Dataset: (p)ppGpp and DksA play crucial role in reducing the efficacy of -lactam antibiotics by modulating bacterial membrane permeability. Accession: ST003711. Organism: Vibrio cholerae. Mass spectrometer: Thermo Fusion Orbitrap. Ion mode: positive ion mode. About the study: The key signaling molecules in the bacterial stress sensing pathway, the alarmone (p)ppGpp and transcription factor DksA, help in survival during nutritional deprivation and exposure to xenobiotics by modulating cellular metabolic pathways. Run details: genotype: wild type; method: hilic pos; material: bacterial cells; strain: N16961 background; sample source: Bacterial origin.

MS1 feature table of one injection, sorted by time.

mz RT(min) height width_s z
663.4347 0.10 6.5e3 44 -
323.2986 0.19 7.0e3 21 -
881.4628 0.19 6.5e3 27 -
860.5335 0.19 5.5e3 18 -
839.6044 0.19 5.5e3 18 -
873.4774 0.22 5.6e3 11 -
289.2374 0.25 7.0e3 37 -
955.1978 0.25 6.2e3 12 -
374.6556 0.25 5.8e3 16 -
532.5325 0.28 7.3e3 14 -
721.3931 0.28 5.6e3 16 -
136.1121 0.34 6.6e3 25 -
764.3488 0.34 6.0e3 9 -
145.1336 0.34 5.9e3 39 -
850.5509 0.37 6.7e3 14 -
285.0944 0.37 5.6e3 27 -
112.0506 0.43 7.6e3 48 -
115.0885 0.43 7.0e3 16 -
142.0350 0.43 6.6e3 35 -
118.0686 0.46 6.3e3 14 -
690.3798 0.49 8.2e3 28 -
334.3034 0.49 7.9e3 32 -
976.1274 0.49 6.0e3 9 -
403.1107 0.49 5.7e3 14 -
232.1027 0.49 5.5e3 18 -
81.0700 0.52 7.7e3 39 -
481.6243 0.52 6.6e3 35 -
233.0786 0.52 5.9e3 16 -
567.5363 0.55 6.9e3 14 -
101.0711 0.55 6.3e3 39 -
119.9249 0.55 5.8e3 21 -
848.5537 0.55 5.8e3 20 -
766.3094 0.58 7.4e3 35 -
553.5596 0.58 7.2e3 41 -
141.1135 0.61 5.9e3 18 -
106.0652 0.61 5.8e3 20 -
382.6697 0.63 6.7e3 12 -
178.1227 0.63 6.6e3 32 -
491.2681 0.63 6.2e3 14 -
994.0985 0.63 6.1e3 20 -
892.4102 0.66 6.8e3 16 -
990.1043 0.66 5.8e3 21 -
706.3535 0.66 5.6e3 16 -
316.9203 0.69 7.5e3 27 -
89.0792 0.69 6.4e3 34 -
913.3392 0.69 6.3e3 11 -
773.8583 0.69 6.2e3 16 -
388.7315 0.69 6.1e3 43 -
390.7289 0.69 5.5e3 27 -
976.1277 0.69 5.5e3 11 -
933.3082 0.72 6.7e3 12 -
110.0213 0.72 5.7e3 9 -
907.4228 0.75 7.5e3 32 -
190.8234 0.75 7.4e3 7 -
968.2145 0.75 6.4e3 18 -
267.1720 0.75 5.8e3 27 -
661.4375 0.78 7.1e3 23 -
115.0884 0.78 5.5e3 12 -
511.1943 0.84 5.7e3 9 -
408.3684 0.90 8.0e4 5 -
389.0948 0.90 6.0e4 9 -
676.4915 0.90 4.9e4 5 -
401.2665 0.90 4.9e4 5 -
882.6585 0.90 3.6e4 7 -
548.3465 0.93 7.2e4 7 -
732.5180 0.93 6.6e4 7 1
452.3946 0.93 5.5e4 7 -
813.5037 0.93 5.4e4 5 1
539.2764 0.93 5.0e4 7 -
592.3725 0.93 4.7e4 7 -
708.5174 0.93 4.4e4 7 -
576.3776 0.93 4.0e4 7 -
363.3105 0.93 3.6e4 7 -
769.4993 0.93 3.5e4 7 -
636.3990 0.93 3.2e4 7 -
805.5700 0.96 7.4e4 7 -
589.5188 0.96 6.5e4 9 -
311.2581 0.96 6.1e4 7 -
750.5272 0.96 5.7e4 9 -
706.5023 0.96 5.4e4 9 1
743.4835 0.96 5.0e4 12 -
563.5034 0.96 4.6e4 7 -
777.5389 0.96 2.3e4 9 -
605.5519 0.96 2.1e4 7 -
173.0210 0.96 1.9e4 7 -
771.4775 0.99 1.1e4 7 -
536.1656 1.02 8.1e4 11 -
733.4415 1.02 5.6e4 7 1
701.4101 1.02 4.3e4 5 -
731.4265 1.02 2.5e4 7 -
865.7014 1.05 2.2e4 16 -
306.2790 1.08 4.7e4 7 -
149.0234 1.08 4.6e4 11 -
396.3782 1.11 5.2e4 7 -
744.5871 1.11 5.1e4 11 -
114.8928 1.14 7.8e4 12 -
729.2222 1.14 6.8e4 9 -
864.6986 1.14 4.0e4 19 -
114.8939 1.14 3.5e4 11 -
526.4104 1.17 7.7e4 7 -
571.4291 1.17 7.6e4 7 -
297.1332 1.17 5.1e4 9 -
548.7276 1.20 6.2e4 7 -
792.0617 1.20 4.8e4 7 -
251.1641 1.20 4.0e4 9 -
353.2223 1.20 3.9e4 7 -
571.2302 1.20 3.4e4 9 -
123.0805 1.22 7.9e4 11 -
483.3064 1.22 7.8e4 7 -
563.0687 1.22 7.3e4 7 -
733.5181 1.22 6.7e4 7 -
500.2981 1.22 6.6e4 7 -
607.0949 1.22 6.0e4 5 -
592.4195 1.22 6.0e4 5 3
464.2279 1.22 5.7e4 7 -
621.7701 1.22 5.3e4 5 3
568.7348 1.22 4.4e4 7 -
583.0756 1.22 4.4e4 7 -
341.1361 1.22 3.7e4 7 -
554.0596 1.22 3.3e4 5 -
309.2274 1.22 2.6e4 5 -
318.1913 1.22 2.6e4 18 -
791.5259 1.22 2.2e4 7 -
101.0598 1.22 2.0e4 9 -
387.1784 1.22 1.9e4 7 -
345.1311 1.25 8.0e4 7 -
357.1310 1.25 4.8e4 7 -
403.1728 1.25 4.6e4 7 -
336.2016 1.25 3.5e4 7 -
244.1907 1.25 2.9e4 11 -
115.0754 1.25 1.9e4 9 -
281.1748 1.25 1.8e4 9 -
252.1887 1.25 1.5e4 7 -
499.3377 1.28 7.7e4 7 -
719.9679 1.31 7.5e4 7 -
702.5063 1.34 8.0e4 9 -
763.4920 1.34 6.7e4 9 2
807.5190 1.34 3.7e4 7 -
678.4711 1.37 7.3e4 7 -
680.4867 1.37 6.8e4 7 -
634.4439 1.37 5.7e4 7 -
226.1802 1.37 1.8e4 11 -
540.3302 1.40 7.9e4 7 2
518.3171 1.40 7.7e4 7 -
702.4469 1.40 7.2e4 9 1
365.1573 1.40 7.1e4 7 -
399.2464 1.40 7.0e4 7 -
409.1834 1.40 6.9e4 5 -
606.8713 1.40 6.9e4 7 -
379.2488 1.40 6.6e4 7 -
318.3154 1.40 6.4e4 5 -
696.4372 1.40 6.3e4 7 -
585.2881 1.40 6.3e4 7 -
421.2597 1.40 6.0e4 7 -
242.2842 1.40 5.9e4 5 -
700.4306 1.40 5.6e4 9 -
653.5843 1.40 5.5e4 7 -
712.4893 1.40 5.5e4 9 1
401.2621 1.40 5.4e4 7 -
660.8601 1.40 5.4e4 7 2
183.0990 1.40 5.2e4 9 -
443.2723 1.40 5.2e4 7 -
738.4484 1.40 4.9e4 7 -
413.3372 1.40 4.8e4 5 -
616.8341 1.40 4.6e4 7 2
215.1251 1.40 4.4e4 7 -
377.2332 1.40 4.4e4 7 -
496.3038 1.40 4.4e4 9 -
423.2753 1.40 4.4e4 7 -
748.5601 1.40 4.4e4 7 -
669.3091 1.40 4.3e4 7 -
834.5493 1.40 4.2e4 7 1
682.8740 1.40 4.1e4 7 2
581.2569 1.40 3.9e4 5 -
283.1752 1.40 3.9e4 11 -
346.2227 1.40 3.4e4 9 -
704.8867 1.40 3.4e4 7 2
230.2478 1.40 3.3e4 7 -
283.2017 1.40 3.3e4 9 -
740.4636 1.40 3.2e4 7 -
445.2880 1.40 2.9e4 7 -
726.8995 1.40 2.7e4 7 -
190.0532 1.40 2.6e4 7 -
314.3419 1.40 2.4e4 7 -
493.2043 1.40 2.3e4 7 -
766.4187 1.43 6.9e4 18 1
321.1310 1.43 6.1e4 12 -
562.8449 1.43 5.6e4 7 -
256.1755 1.43 5.2e4 12 -
215.2230 1.43 4.8e4 14 -
594.8211 1.43 4.5e4 7 2
638.8472 1.43 4.2e4 7 2
247.0747 1.43 3.9e4 9 -
572.8080 1.43 3.5e4 7 2
474.2911 1.43 1.9e4 12 -
340.2595 1.46 5.7e4 16 1
247.0939 1.46 2.3e4 25 -
792.4341 1.46 1.9e4 18 -
840.3515 1.46 1.7e4 16 -
344.2657 1.46 1.4e4 7 -
184.1445 1.46 1.1e4 32 -
285.2285 1.49 7.0e4 12 -
265.1313 1.49 5.5e4 14 -
453.3436 1.49 4.6e4 12 1
313.2140 1.49 3.7e4 21 -
165.0509 1.49 3.6e4 23 -
97.0398 1.49 3.5e4 11 -
174.1601 1.49 3.5e4 21 -
79.9899 1.49 2.3e4 28 -
158.0125 1.49 1.7e4 28 -
354.2850 1.49 1.0e4 58 -
196.9524 1.49 8.5e3 16 -
567.4310 1.49 7.6e3 9 -
245.1860 1.52 7.1e4 11 1
122.9246 1.52 4.8e4 23 -
244.7869 1.52 3.6e4 18 -
218.9433 1.52 3.5e4 21 -
396.6466 1.52 3.3e4 18 -
470.5791 1.52 3.2e4 18 -
392.6519 1.52 2.3e4 16 -
138.0914 1.52 2.2e4 14 -
120.9663 1.52 2.2e4 28 -
143.1179 1.52 2.1e4 32 -
202.1074 1.52 2.1e4 16 -
340.6855 1.52 2.1e4 19 -
472.5765 1.52 2.0e4 19 -
176.8753 1.52 1.8e4 14 -
94.9297 1.52 1.5e4 14 -
721.5067 1.52 1.4e4 16 -
454.6050 1.52 1.4e4 18 -
173.1285 1.52 1.3e4 18 -
380.6723 1.52 1.1e4 12 -
212.1493 1.52 1.0e4 7 -
217.1050 1.52 1.0e4 12 -
200.0230 1.52 9.2e3 16 -
692.3773 1.52 8.9e3 12 -
287.2218 1.52 8.3e3 60 -
474.5740 1.52 7.8e3 12 -
234.9172 1.55 7.2e4 21 -
189.0524 1.55 6.4e4 16 -
412.6206 1.55 4.2e4 18 -
246.7840 1.55 3.8e4 18 -
151.0965 1.55 3.2e4 18 -
164.9351 1.55 3.0e4 14 -
296.1354 1.55 2.4e4 19 -
488.5505 1.55 2.2e4 16 -
437.6423 1.55 1.6e4 14 -
378.6752 1.55 1.5e4 16 -
248.7813 1.55 1.5e4 19 -
123.0395 1.55 1.4e4 9 -
562.4831 1.55 1.4e4 14 -
119.0605 1.55 1.4e4 14 -
620.4415 1.55 1.1e4 12 -
89.0598 1.55 1.0e4 51 -
530.5350 1.55 1.0e4 9 -
679.5116 1.55 9.8e3 12 -
304.7428 1.55 9.3e3 19 -
276.2533 1.55 8.7e3 51 -
616.4470 1.55 8.7e3 12 -
526.5405 1.55 8.1e3 12 -
694.3742 1.55 7.2e3 11 -
227.2231 1.55 6.9e3 14 -
218.2115 1.58 6.8e4 11 -
124.0524 1.58 4.6e4 14 -
116.8910 1.58 3.1e4 19 -
414.6180 1.58 1.8e4 16 -
542.5143 1.58 1.6e4 14 -
289.1413 1.58 1.4e4 19 -
330.2388 1.58 1.1e4 11 -
184.1809 1.58 1.1e4 21 -
495.6010 1.58 1.0e4 12 -
284.8054 1.58 9.1e3 14 -
108.0557 1.58 8.9e3 16 -
490.5481 1.58 8.8e3 11 -
420.3191 1.58 7.8e3 50 -
314.2174 1.58 7.3e3 12 -
143.0816 1.58 7.1e3 11 -
376.6781 1.58 6.7e3 9 -
622.4391 1.58 6.4e3 11 -
231.0994 1.61 4.3e4 26 -
394.6493 1.61 3.8e4 18 -
468.5817 1.61 3.3e4 18 -
484.5558 1.61 3.2e4 16 -
322.7140 1.61 3.0e4 18 -
289.7772 1.61 2.4e4 16 -
213.8473 1.61 2.4e4 16 -
408.6261 1.61 2.3e4 18 -
544.5116 1.61 2.2e4 16 -
159.1128 1.61 2.0e4 21 -
738.5280 1.61 1.9e4 23 -
220.9016 1.61 1.9e4 18 -
123.0384 1.61 1.6e4 12 -
466.5844 1.61 1.6e4 14 -
123.0719 1.61 1.5e4 9 -
546.5090 1.61 1.5e4 14 -
236.9154 1.61 1.5e4 18 -
618.4442 1.61 1.4e4 12 -
789.4673 1.61 1.4e4 16 -
266.7531 1.61 1.3e4 16 -
636.4159 1.61 1.1e4 11 -
511.5749 1.61 1.1e4 11 -
456.6026 1.61 9.5e3 12 -
452.3221 1.61 9.2e3 21 -
419.6712 1.61 9.2e3 9 -
273.8031 1.61 9.2e3 11 -
505.1836 1.61 8.6e3 16 -
571.5307 1.61 8.2e3 11 -
758.2218 1.61 7.2e3 30 -
248.1857 1.61 6.4e3 25 -
79.0292 1.61 6.3e3 11 -
69.0449 1.64 5.9e4 12 -
410.6233 1.64 4.9e4 18 -
96.9219 1.64 3.1e4 25 -
287.7798 1.64 3.1e4 16 -
299.1983 1.64 2.6e4 26 -
768.5381 1.64 2.1e4 18 -
347.7358 1.64 1.7e4 14 -
558.4885 1.64 1.7e4 16 -
421.6684 1.64 1.5e4 14 -
394.2704 1.64 1.4e4 27 -
482.5587 1.64 1.4e4 14 -
513.5723 1.64 1.3e4 12 -
365.7072 1.64 1.2e4 12 -
271.8059 1.64 1.2e4 14 -
528.5377 1.64 1.1e4 12 -
423.6657 1.64 1.0e4 12 -
324.7114 1.64 9.7e3 14 -
96.0445 1.64 9.7e3 16 -
359.9835 1.64 8.3e3 28 -
286.8027 1.64 7.5e3 9 -
221.1384 1.64 6.1e3 12 -
358.3680 1.67 7.7e4 11 -
334.6934 1.67 5.6e4 18 -
338.6881 1.67 5.4e4 18 -
264.7554 1.67 3.9e4 19 -
139.9148 1.67 3.9e4 18 -
486.5532 1.67 3.5e4 18 -
271.1307 1.67 2.4e4 28 -
363.7097 1.67 2.3e4 16 -
361.7125 1.67 2.1e4 16 -
398.6440 1.67 1.6e4 16 -
100.0758 1.67 1.4e4 62 -
435.6451 1.67 1.2e4 11 -
297.2399 1.67 1.2e4 21 -
497.5982 1.67 1.0e4 12 -
587.5048 1.67 9.0e3 7 -
430.2437 1.67 8.7e3 23 -
131.1180 1.67 8.4e3 25 -
349.7333 1.67 8.0e3 7 -
255.2431 1.67 7.9e3 25 -
320.7167 1.70 5.6e4 19 -
186.8283 1.70 4.1e4 21 -
482.9539 1.70 3.5e4 16 2
318.7196 1.70 3.4e4 18 -
188.8252 1.70 2.9e4 19 -
374.3630 1.70 1.7e4 9 -
452.6078 1.70 1.6e4 14 -
98.9190 1.70 1.1e4 21 -
190.8234 1.70 6.6e3 7 -
448.2542 1.70 6.5e3 28 -
817.7139 1.73 2.9e4 9 -
838.6431 1.73 2.3e4 7 -
840.6409 1.73 1.8e4 14 -
836.6462 1.73 1.7e4 7 -
859.5729 1.73 1.7e4 7 -
861.5706 1.73 1.4e4 9 -
371.3269 1.73 1.3e4 7 -
450.2622 1.73 1.1e4 25 -
402.2125 1.73 8.4e3 25 -
368.2415 1.73 7.9e3 11 -
564.3382 1.73 7.5e3 19 -
107.0704 1.73 7.1e3 44 -
309.2466 1.73 6.6e3 23 -
775.8551 1.76 7.9e4 9 -
773.8581 1.76 7.1e4 5 -
777.8522 1.76 6.5e4 7 -
796.7846 1.76 4.9e4 7 -
346.3317 1.76 4.6e4 9 -
779.8495 1.76 4.5e4 5 -
335.2541 1.76 4.5e4 11 -
798.7816 1.76 4.2e4 5 -
794.7875 1.76 3.8e4 7 -
771.8610 1.76 3.4e4 5 -
800.7790 1.76 2.7e4 5 -
815.7169 1.76 2.5e4 7 -
819.7112 1.76 2.5e4 9 -
301.1143 1.76 2.1e4 12 -
342.3732 1.76 2.0e4 11 -
821.7082 1.76 1.9e4 7 -
285.0983 1.76 1.8e4 11 -
446.2386 1.76 1.6e4 32 -
259.2268 1.76 9.8e3 58 -
502.2437 1.76 8.2e3 11 -
269.0995 1.76 8.0e3 20 -
480.2807 1.76 6.4e3 14 -
136.0758 1.76 6.3e3 23 -
99.0806 1.76 6.2e3 12 -
758.9200 1.79 5.6e4 9 -
750.9316 1.79 4.6e4 9 -
760.9174 1.79 2.8e4 11 -
